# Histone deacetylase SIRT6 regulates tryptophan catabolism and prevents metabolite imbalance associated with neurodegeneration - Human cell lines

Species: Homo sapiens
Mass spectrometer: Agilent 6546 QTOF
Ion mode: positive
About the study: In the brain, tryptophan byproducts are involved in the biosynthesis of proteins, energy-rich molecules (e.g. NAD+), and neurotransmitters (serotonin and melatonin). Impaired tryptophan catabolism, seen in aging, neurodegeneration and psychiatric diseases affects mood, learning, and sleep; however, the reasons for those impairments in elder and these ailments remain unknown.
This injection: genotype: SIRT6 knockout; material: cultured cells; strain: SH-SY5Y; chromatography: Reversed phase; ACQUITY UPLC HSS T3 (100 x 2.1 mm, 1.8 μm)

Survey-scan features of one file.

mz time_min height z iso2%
183.101 7.29 4.0e4 - -
235.670 7.29 2.5e4 2 -
301.975 7.29 1.8e4 - -
383.228 7.31 1.1e5 1 -
421.174 7.31 1.0e5 1 -
289.138 7.31 2.8e4 - -
218.138 7.31 2.1e4 - -
311.120 7.31 1.8e4 - -
233.128 7.31 1.7e4 - -
455.158 7.34 1.0e5 1 -
321.987 7.34 4.6e4 - -
404.148 7.34 2.9e4 - -
350.168 7.34 2.4e4 - -
607.921 7.34 1.8e4 - -
334.139 7.36 1.3e5 - -
422.158 7.36 6.6e4 - -
493.195 7.36 6.5e4 - -
190.089 7.36 5.8e4 - -
160.133 7.36 2.6e4 - -
258.073 7.36 2.0e4 - -
368.178 7.36 1.9e4 - -
320.123 7.38 1.1e5 1 -
253.115 7.38 4.9e4 - -
462.182 7.38 4.8e4 - -
923.358 7.38 4.5e4 - -
231.133 7.38 3.7e4 - -
367.200 7.38 3.1e4 - -
280.960 7.38 3.0e4 - -
512.270 7.38 2.5e4 1 -
446.259 7.38 2.1e4 - -
144.174 7.40 5.1e4 - -
407.188 7.40 4.9e4 - -
73.065 7.40 4.3e4 - -
477.230 7.40 3.2e4 - -
320.160 7.40 2.2e4 1 -
301.473 7.42 7.5e4 - -
378.214 7.42 5.9e4 1 19
455.249 7.42 5.8e4 1 -
261.144 7.42 5.4e4 - -
283.126 7.42 4.9e4 - -
625.279 7.42 4.7e4 2 -
457.264 7.42 2.4e4 1 -
192.065 7.42 2.3e4 - -
292.102 7.42 2.1e4 - -
449.166 7.42 1.8e4 - -
115.075 7.42 1.8e4 - -
267.112 7.44 9.8e4 1 -
488.306 7.44 3.9e4 - -
248.131 7.44 2.4e4 - -
193.143 7.44 1.9e4 - -
432.279 7.46 1.2e5 1 -
399.127 7.46 8.7e4 - -
415.253 7.46 4.7e4 - -
357.705 7.46 4.4e4 2 -
453.209 7.46 2.4e4 - -
408.228 7.46 2.1e4 - -
463.183 7.46 2.0e4 - -
240.123 7.46 1.6e4 - -
257.114 7.48 5.6e4 - -
378.165 7.48 5.0e4 1 -
302.149 7.48 4.3e4 - -
562.170 7.48 3.7e4 - -
572.327 7.48 3.1e4 - -
190.089 7.48 2.6e4 - -
278.115 7.48 2.4e4 - -
404.195 7.48 2.3e4 - -
277.175 7.48 1.9e4 - -
289.161 7.48 1.9e4 - -
319.171 7.48 1.6e4 - -
265.115 7.50 1.3e5 - -
290.195 7.50 3.1e4 - -
691.325 7.50 2.0e4 2 -
143.039 7.50 1.8e4 - -
253.115 7.52 4.9e4 - -
236.163 7.52 4.5e4 - -
304.211 7.52 3.9e4 - -
328.223 7.52 3.6e4 - -
391.741 7.52 2.1e4 - -
211.144 7.54 7.9e4 1 -
231.132 7.54 3.8e4 - -
724.865 7.54 2.8e4 2 -
178.086 7.54 2.3e4 - -
506.190 7.54 1.9e4 - -
399.259 7.54 1.8e4 - -
110.020 7.54 1.7e4 - -
390.132 7.54 1.6e4 - -
334.139 7.56 1.3e5 1 -
282.191 7.56 6.8e4 - -
287.146 7.56 6.4e4 - -
514.228 7.56 4.6e4 1 -
444.736 7.56 3.7e4 2 -
521.255 7.56 3.4e4 1 -
342.238 7.56 3.4e4 1 -
502.322 7.56 3.2e4 - -
888.465 7.56 3.2e4 1 -
167.033 7.56 2.3e4 - -
149.023 7.56 2.2e4 - -
451.214 7.59 4.8e4 - -
558.275 7.59 3.4e4 1 -
443.249 7.59 2.9e4 1 -
